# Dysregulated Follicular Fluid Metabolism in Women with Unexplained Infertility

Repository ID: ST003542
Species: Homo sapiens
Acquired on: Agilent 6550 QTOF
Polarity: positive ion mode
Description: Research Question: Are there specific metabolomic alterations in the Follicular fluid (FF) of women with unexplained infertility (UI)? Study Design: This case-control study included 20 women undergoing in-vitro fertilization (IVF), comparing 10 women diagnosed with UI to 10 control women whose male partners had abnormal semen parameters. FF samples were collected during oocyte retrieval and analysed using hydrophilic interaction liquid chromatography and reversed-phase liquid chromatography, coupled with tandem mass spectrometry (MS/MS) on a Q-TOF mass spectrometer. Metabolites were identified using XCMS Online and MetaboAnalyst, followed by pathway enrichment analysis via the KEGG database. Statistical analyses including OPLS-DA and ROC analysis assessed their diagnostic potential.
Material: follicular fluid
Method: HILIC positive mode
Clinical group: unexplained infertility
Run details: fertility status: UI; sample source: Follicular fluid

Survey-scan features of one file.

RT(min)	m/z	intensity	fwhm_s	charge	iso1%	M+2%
2.48	530.863	2.2e3	15	-	-	-
2.48	433.205	1.8e3	17	-	-	-
2.48	232.983	1.7e3	18	-	-	-
2.48	452.797	1.7e3	20	-	-	-
2.48	321.179	1.6e3	22	-	-	-
2.48	350.858	1.5e3	18	-	-	-
2.48	510.755	1.4e3	23	-	-	-
2.48	546.953	1.4e3	17	-	-	-
2.48	250.915	1.3e3	14	-	-	-
2.48	508.757	1.2e3	15	-	-	-
2.48	568.714	1.2e3	16	-	-	-
2.48	450.800	1.1e3	20	-	-	-
2.48	664.868	9.5e2	15	-	-	-
2.48	488.995	8.4e2	14	-	-	-
2.54	352.854	1.0e3	16	-	-	-
2.54	526.729	8.9e2	12	-	-	-
2.59	410.813	1.1e3	16	-	-	-
2.59	570.710	9.1e2	19	-	-	-
2.59	716.546	8.6e2	11	-	-	-
2.59	468.770	7.8e2	11	-	-	-
2.61	206.044	2.3e3	27	-	-	-
2.61	737.539	1.5e3	58	-	-	-
2.61	430.187	1.2e3	51	-	-	-
2.61	427.173	1.2e3	22	-	-	-
2.61	150.076	8.2e2	11	-	-	-
2.63	183.074	4.4e3	23	-	-	-
2.63	337.139	2.4e3	22	-	-	-
2.63	127.089	1.5e3	11	-	-	-
2.63	272.792	1.1e3	14	-	-	-
2.64	184.062	3.9e3	20	-	-	-
2.64	397.163	1.7e3	36	-	-	-
2.64	155.080	1.7e3	16	-	-	-
2.64	230.172	1.6e3	59	-	-	-
2.64	453.169	1.6e3	23	-	-	-
2.64	238.059	1.4e3	20	-	-	-
2.64	263.073	1.2e3	41	-	-	-
2.64	228.179	1.0e3	12	-	-	-
2.64	432.186	9.8e2	42	-	-	-
2.64	494.259	9.2e2	12	-	-	-
2.64	300.198	8.3e2	13	-	-	-
2.64	103.954	7.6e2	8	-	-	-
2.66	222.082	7.5e3	23	-	-	-
2.66	702.529	2.0e3	188	-	-	-
2.66	222.019	1.6e3	29	-	-	-
2.66	337.230	1.3e3	17	-	-	-
2.66	253.034	1.3e3	13	-	-	-
2.66	361.231	1.2e3	17	-	-	-
2.66	278.042	1.2e3	17	-	-	-
2.66	355.163	1.2e3	14	-	-	-
2.66	425.202	1.2e3	23	-	-	-
2.66	585.470	1.1e3	11	-	-	-
2.66	421.347	1.0e3	17	-	-	-
2.66	581.566	9.4e2	16	-	-	-
2.66	134.094	8.8e2	8	-	-	-
2.66	447.128	8.4e2	14	-	-	-
2.66	254.103	8.1e2	15	-	-	-
2.66	532.381	7.9e2	14	-	-	-
2.66	369.182	7.6e2	20	-	-	-
2.72	127.071	1.6e3	17	-	-	-
2.72	200.100	1.6e3	22	-	-	-
2.72	324.073	1.6e3	18	-	-	-
2.72	135.009	1.5e3	84	-	-	-
2.72	252.034	1.5e3	55	-	-	-
2.72	610.617	1.4e3	31	-	-	-
2.72	265.048	1.3e3	17	-	-	-
2.72	326.171	1.3e3	14	-	-	-
2.72	247.040	1.3e3	40	-	-	-
2.72	588.546	1.2e3	41	-	-	-
2.72	476.249	1.2e3	30	-	-	-
2.72	200.235	1.1e3	54	-	-	-
2.72	198.860	1.1e3	23	-	-	-
2.72	459.245	1.1e3	20	-	-	-
2.72	388.708	1.1e3	22	-	-	-
2.72	397.207	1.0e3	27	-	-	-
2.72	298.146	1.0e3	14	-	-	-
2.72	312.779	1.0e3	29	-	-	-
2.72	488.296	9.8e2	23	-	-	-
2.72	101.106	8.0e2	23	-	-	-
2.78	172.131	3.7e3	36	-	-	-
2.78	736.535	2.7e3	75	-	-	-
2.78	408.932	1.4e3	160	-	-	-
2.78	362.169	1.4e3	52	-	-	-
2.78	181.132	1.3e3	49	-	-	-
2.78	349.080	1.3e3	23	-	-	-
2.78	407.192	1.3e3	8	-	-	-
2.78	214.141	1.3e3	27	-	-	-
2.78	213.161	1.2e3	67	-	-	-
2.78	185.135	1.2e3	65	-	-	-
2.78	638.647	1.1e3	58	-	-	-
2.78	254.820	1.0e3	20	-	-	-
2.78	372.734	1.0e3	19	-	-	-
2.78	439.217	1.0e3	17	-	-	-
2.78	721.637	9.4e2	20	-	-	-
2.78	576.365	9.4e2	27	-	-	-
2.78	273.164	9.3e2	10	-	-	-
2.78	506.621	9.0e2	16	-	-	-
2.78	453.394	9.0e2	61	-	-	-
2.78	196.863	8.9e2	14	-	-	-
2.78	160.051	8.6e2	18	-	-	-
2.78	568.452	8.5e2	20	-	-	-
2.78	419.191	8.4e2	11	-	-	-
2.78	335.179	8.4e2	17	-	-	-
2.78	594.594	8.3e2	15	-	-	-
2.78	622.538	7.6e2	10	-	-	-
2.78	356.348	7.5e2	47	-	-	-
2.78	123.053	7.5e2	36	-	-	-
2.81	156.102	3.5e3	33	-	-	-
2.81	335.215	2.1e3	17	-	-	-
2.81	351.174	1.5e3	27	-	-	-
2.81	516.291	1.3e3	23	-	-	-
2.81	448.663	1.3e3	27	-	-	-
2.81	143.082	1.1e3	17	-	-	-
2.81	101.071	1.1e3	14	-	-	-
2.81	802.403	1.0e3	23	-	-	-
2.81	528.842	9.5e2	27	-	-	-
2.81	153.064	8.8e2	38	-	-	-
2.81	645.490	8.5e2	56	-	-	-
2.81	816.380	8.3e2	28	-	-	-
2.81	144.078	8.3e2	26	-	-	-
2.81	834.606	7.8e2	27	-	-	-
2.83	132.101	4.4e3	19	-	-	-
2.83	257.110	2.9e3	27	-	-	-
2.83	526.846	1.4e3	31	-	-	-
2.83	114.891	1.3e3	30	-	-	-
2.83	362.232	1.1e3	31	-	-	-
2.83	686.433	1.1e3	14	-	-	-
2.83	277.117	1.1e3	27	-	-	-
2.83	316.773	1.1e3	18	-	-	-
2.83	435.223	1.0e3	13	-	-	-
2.83	322.175	1.0e3	44	-	-	-
2.83	413.263	8.9e2	23	-	-	-
2.83	758.561	7.3e2	20	-	-	-
2.86	192.121	2.3e3	22	-	-	-
2.86	305.082	2.0e3	29	-	-	-
2.86	172.093	9.6e2	14	-	-	-
2.86	376.148	8.9e2	27	-	-	-
2.86	425.362	8.7e2	23	-	-	-
2.86	364.043	7.9e2	11	-	-	-
2.86	423.177	7.7e2	21	-	-	-
2.86	311.195	7.5e2	30	-	-	-
2.93	142.085	6.6e3	48	-	-	-
2.93	396.159	6.4e3	22	-	-	-
2.93	162.074	3.8e3	30	-	-	-
2.93	283.101	3.2e3	24	-	-	-
2.93	699.400	2.8e3	20	-	-	-
2.93	200.126	2.7e3	37	-	-	-
2.93	255.600	1.2e3	34	-	-	-
2.93	394.211	9.2e2	22	-	-	-
2.99	679.622	2.6e3	65	-	-	-
2.99	245.130	1.1e3	31	-	-	-
2.99	610.178	1.0e3	91	-	-	-
2.99	137.106	7.5e2	33	-	-	-
3.04	778.516	1.8e3	62	-	-	-
3.04	206.115	1.3e3	39	-	-	-
3.04	350.116	1.2e3	37	-	-	-
3.04	543.750	1.1e3	25	-	-	-
3.04	853.509	1.1e3	29	-	-	-
3.04	309.921	1.1e3	32	-	-	-
3.04	173.163	7.9e2	22	-	-	-
3.11	265.078	3.6e3	32	-	-	-
3.11	427.834	2.0e3	32	-	-	-
3.11	200.065	2.0e3	58	-	-	-
3.11	141.137	2.0e3	92	-	-	-
3.11	232.152	1.4e3	29	-	-	-
3.11	154.018	1.3e3	32	-	-	-
3.11	362.132	1.3e3	40	-	-	-
3.11	408.004	1.1e3	28	-	-	-
3.11	758.023	1.0e3	17	-	-	-
3.11	200.092	8.9e2	32	-	-	-
3.11	443.808	8.0e2	13	-	-	-
3.17	307.062	2.8e3	28	-	-	-
3.17	584.148	2.8e3	22	-	-	-
3.17	639.248	2.3e3	19	-	-	-
3.17	702.064	1.7e3	22	-	-	-
3.17	625.202	1.6e3	46	-	-	-
3.17	642.107	1.5e3	22	-	-	-
3.17	190.089	1.4e3	19	-	-	-
3.17	196.002	1.3e3	25	-	-	-
3.17	385.175	1.2e3	51	-	-	-
3.17	868.545	1.2e3	40	-	-	-
3.17	644.106	9.6e2	22	-	-	-
3.17	256.260	9.1e2	30	-	-	-
3.21	413.132	6.5e3	36	1	22	-
3.21	526.190	4.1e3	22	1	25	-
3.21	194.004	3.5e3	37	-	-	-
3.21	529.269	3.2e3	68	-	-	-
3.21	430.909	2.6e3	25	-	-	-
3.21	429.112	2.3e3	59	-	-	-
3.21	471.091	1.9e3	47	-	-	-
3.21	529.049	1.5e3	42	-	-	-
3.21	134.116	1.5e3	59	-	-	-
3.21	760.023	1.4e3	22	-	-	-
3.21	164.919	1.4e3	47	-	-	-
3.21	531.050	1.1e3	21	-	-	-
3.21	311.918	1.1e3	32	-	-	-
3.21	425.837	1.1e3	28	-	-	-
3.21	656.807	9.3e2	19	-	-	-
3.21	603.705	9.1e2	25	-	-	-
3.21	540.891	7.7e2	14	-	-	-
3.21	629.496	6.9e2	17	-	-	-
3.28	158.962	5.9e3	33	-	-	-
3.28	434.776	4.2e3	30	2	53	-
3.28	158.094	3.0e3	146	-	-	-
3.28	536.160	1.7e3	119	1	51	-
3.28	429.831	1.2e3	28	-	-	-
3.28	608.381	9.3e2	70	-	-	-
3.28	487.068	8.4e2	41	-	-	-
3.28	508.203	8.1e2	25	-	-	-
3.28	601.709	7.5e2	26	-	-	-
3.35	394.348	2.0e3	138	-	-	-
3.35	181.052	2.0e3	35	-	-	-
3.35	244.188	1.3e3	20	-	-	-
3.35	547.164	1.2e3	89	-	-	-
3.35	303.229	1.0e3	15	-	-	-
3.35	340.254	9.8e2	30	-	-	-
3.35	749.510	9.1e2	55	-	-	-
3.35	837.535	9.0e2	28	-	-	-
3.41	226.178	5.6e3	23	-	-	-
3.41	371.159	4.5e3	34	1	21	-
3.41	266.170	3.3e3	19	-	-	-
3.41	349.119	2.6e3	53	-	-	-
3.41	352.894	2.2e3	33	-	-	-
3.41	203.033	1.3e3	22	-	-	-
3.41	361.230	1.2e3	15	-	-	-
3.41	327.198	1.2e3	87	-	-	-
3.41	528.205	1.2e3	33	-	-	-
3.41	163.041	1.1e3	23	-	-	-
3.41	366.178	9.8e2	32	-	-	-
3.47	357.144	5.9e3	32	1	22	-
3.47	344.206	4.4e3	19	-	-	-
3.47	415.148	3.6e3	28	-	-	-
3.47	295.164	2.1e3	94	-	-	-
3.47	245.126	2.0e3	39	-	-	-
3.47	371.323	1.7e3	77	-	-	-
3.47	706.650	1.3e3	49	-	-	-
3.47	431.118	1.2e3	29	-	-	-
3.47	184.622	1.1e3	45	-	-	-
3.47	611.180	8.2e2	66	-	-	-
3.55	777.509	6.3e3	65	-	-	-
3.55	650.588	6.1e3	65	1	51	-
3.55	120.100	5.4e3	44	-	-	-
3.55	678.619	5.3e3	65	-	-	-
3.55	343.128	3.1e3	24	-	-	-
3.55	255.158	2.5e3	28	-	-	-
3.55	269.072	2.3e3	32	-	-	-
3.55	473.105	2.1e3	16	-	-	-
3.55	415.101	1.8e3	19	-	-	-
3.55	222.147	1.0e3	43	-	-	-
3.55	363.307	9.2e2	49	-	-	-
3.60	343.292	5.3e3	34	1	25	-
3.60	240.229	4.7e3	34	-	-	-
3.60	189.073	1.7e3	28	-	-	-
3.60	477.101	1.5e3	16	-	-	-
3.67	404.953	3.1e3	26	-	-	-
3.67	232.074	2.2e3	107	-	-	-
3.67	424.181	2.1e3	26	-	-	-
3.67	237.100	2.0e3	91	-	-	-
3.67	267.056	2.0e3	26	-	-	-
3.67	386.044	1.5e3	140	-	-	-
3.67	122.070	1.5e3	37	-	-	-
3.67	364.043	1.4e3	22	-	-	-
3.67	121.074	1.4e3	108	-	-	-
3.67	585.470	9.6e2	54	-	-	-
3.75	126.064	5.8e3	35	-	-	-
3.75	289.038	2.4e3	26	-	-	-
3.75	796.412	2.2e3	62	-	-	-
3.75	410.930	1.7e3	47	-	-	-
3.75	778.543	1.6e3	70	-	-	-
3.75	180.082	1.6e3	67	-	-	-
3.75	526.847	1.6e3	50	-	-	-
3.75	406.952	1.5e3	18	-	-	-
3.75	814.383	1.3e3	91	-	-	-
3.75	458.345	1.2e3	124	-	-	-
3.75	502.370	1.0e3	66	-	-	-
3.83	216.157	8.3e3	62	-	-	-
3.83	764.531	3.5e3	68	-	-	-
3.83	115.122	3.0e3	76	-	-	-
3.83	512.498	2.5e3	81	-	-	-
3.83	355.278	2.4e3	66	-	-	-
3.83	780.438	1.8e3	58	-	-	-
3.83	210.108	1.5e3	22	-	-	-
3.83	442.106	1.3e3	85	-	-	-
3.83	239.030	1.3e3	33	-	-	-
3.83	404.144	1.2e3	42	-	-	-
3.83	118.064	1.2e3	83	-	-	-
3.83	223.143	1.0e3	37	-	-	-
3.83	391.338	1.0e3	67	-	-	-
3.90	302.302	3.2e3	116	-	-	-
3.90	173.076	2.7e3	79	-	-	-
3.90	798.409	2.4e3	96	-	-	-
3.90	146.094	2.3e3	39	-	-	-
3.90	256.818	2.3e3	50	-	-	-
3.90	154.059	2.2e3	31	-	-	-
3.90	800.406	2.1e3	92	-	-	-
3.90	308.082	1.7e3	17	-	-	-
3.90	254.821	1.5e3	58	-	-	-
3.90	316.772	1.5e3	54	-	-	-
3.90	295.019	1.5e3	30	-	-	-
3.90	721.500	1.3e3	43	-	-	-
3.90	376.147	1.3e3	62	-	-	-
3.90	270.050	1.3e3	22	-	-	-
3.90	644.759	1.1e3	27	-	-	-
3.97	250.141	5.1e3	39	1	29	-
3.97	437.191	3.8e3	68	1	43	-
3.97	516.291	3.7e3	60	-	-	-
3.97	350.079	2.8e3	55	-	-	-
3.97	200.174	2.7e3	60	-	-	-
3.97	172.114	2.1e3	46	-	-	-
3.97	259.076	2.1e3	26	-	-	-
3.97	540.530	2.0e3	60	-	-	-
3.97	354.085	2.0e3	121	-	-	-
3.97	611.361	1.5e3	81	-	-	-
3.97	282.276	1.4e3	78	-	-	-
4.04	192.100	7.9e3	39	-	-	-
4.04	559.512	6.9e3	73	1	35	-
4.04	351.210	5.1e3	25	-	-	-
4.04	587.543	4.9e3	73	1	45	-
4.04	230.137	3.5e3	125	-	-	-
4.04	208.093	3.2e3	51	-	-	-
4.04	143.080	3.1e3	56	-	-	-
4.04	290.266	2.5e3	89	-	-	-
4.04	147.054	2.4e3	63	-	-	-
4.04	459.245	2.2e3	51	-	-	-
4.04	782.436	2.1e3	91	-	-	-
4.04	765.534	1.9e3	63	-	-	-
4.04	263.072	1.5e3	42	-	-	-
4.04	309.095	1.5e3	47	-	-	-
4.04	377.322	1.3e3	110	-	-	-
4.04	568.565	1.3e3	26	-	-	-
4.04	256.598	1.3e3	56	-	-	-
4.04	446.666	1.2e3	91	-	-	-
4.04	557.439	1.2e3	153	-	-	-
4.11	707.484	3.4e3	57	-	-	-
4.11	156.111	3.3e3	72	-	-	-
4.11	685.429	2.9e3	73	1	49	-
4.11	264.132	2.4e3	17	-	-	-
4.11	246.240	2.3e3	93	-	-	-
4.11	432.689	2.3e3	54	-	-	-
4.11	140.079	2.0e3	60	-	-	-
4.11	217.048	2.0e3	75	-	-	-
4.11	182.115	1.8e3	46	-	-	-
4.11	784.433	1.6e3	91	-	-	-
4.11	581.567	1.5e3	30	-	-	-
4.11	665.454	1.5e3	131	-	-	-
4.11	609.598	1.5e3	39	-	-	-
4.11	448.663	1.4e3	47	-	-	-
4.11	490.647	1.4e3	54	-	-	-
4.11	144.980	1.3e3	161	-	-	-
4.11	310.922	1.3e3	54	-	-	-
4.11	680.481	1.3e3	118	-	-	-
4.11	615.574	1.2e3	38	-	-	-
4.18	116.092	7.9e3	33	-	-	-
4.18	272.967	7.2e3	48	-	-	-
4.18	271.098	6.8e3	121	-	-	-
4.18	370.292	4.6e3	30	-	-	-
4.18	168.110	3.7e3	33	-	-	-
4.18	211.152	3.7e3	96	-	-	-
4.18	358.364	3.1e3	42	-	-	-
4.18	452.390	2.3e3	149	-	-	-
4.18	227.144	2.2e3	43	-	-	-
4.18	125.089	2.2e3	200	-	-	-
4.18	444.330	1.9e3	57	-	-	-
4.18	127.122	1.9e3	105	-	-	-
4.18	109.076	1.7e3	99	-	-	-
4.18	349.080	1.5e3	30	-	-	-
4.18	638.615	1.5e3	51	-	-	-
4.18	419.311	1.4e3	39	-	-	-
4.18	272.255	1.4e3	33	-	-	-
4.18	634.446	1.4e3	140	-	-	-
4.25	116.105	6.7e3	91	-	-	-
4.25	102.090	6.4e3	68	-	-	-
4.25	286.162	6.0e3	26	-	-	-
4.25	258.106	4.6e3	29	-	-	-
4.25	254.162	4.0e3	160	-	-	-
4.25	188.091	3.7e3	90	-	-	-
4.25	293.188	3.6e3	22	-	-	-
4.25	368.276	3.5e3	25	-	-	-
4.25	330.333	3.4e3	63	-	-	-
4.25	265.000	2.6e3	42	-	-	-
4.25	280.088	2.5e3	22	-	-	-
4.25	180.100	2.5e3	51	-	-	-
4.25	593.592	2.4e3	63	-	-	-
4.25	206.115	2.0e3	43	-	-	-
4.25	178.121	1.8e3	68	-	-	-
4.25	227.173	1.7e3	51	-	-	-
4.25	666.644	1.4e3	43	-	-	-
4.31	133.074	7.1e3	106	-	-	-
4.31	239.127	6.4e3	55	-	-	-
4.31	344.276	5.2e3	26	-	-	-
4.31	246.131	3.1e3	68	-	-	-
4.31	103.086	2.3e3	21	-	-	-
4.31	254.138	2.1e3	63	-	-	-
4.31	530.305	1.8e3	63	-	-	-
4.31	110.095	1.8e3	51	-	-	-
4.31	403.197	1.7e3	68	-	-	-
4.31	210.085	1.7e3	75	-	-	-
4.40	342.261	8.0e3	30	-	-	-
4.40	204.066	6.8e3	59	-	-	-
4.40	125.070	6.4e3	64	-	-	-
4.40	446.237	5.4e3	34	-	-	-
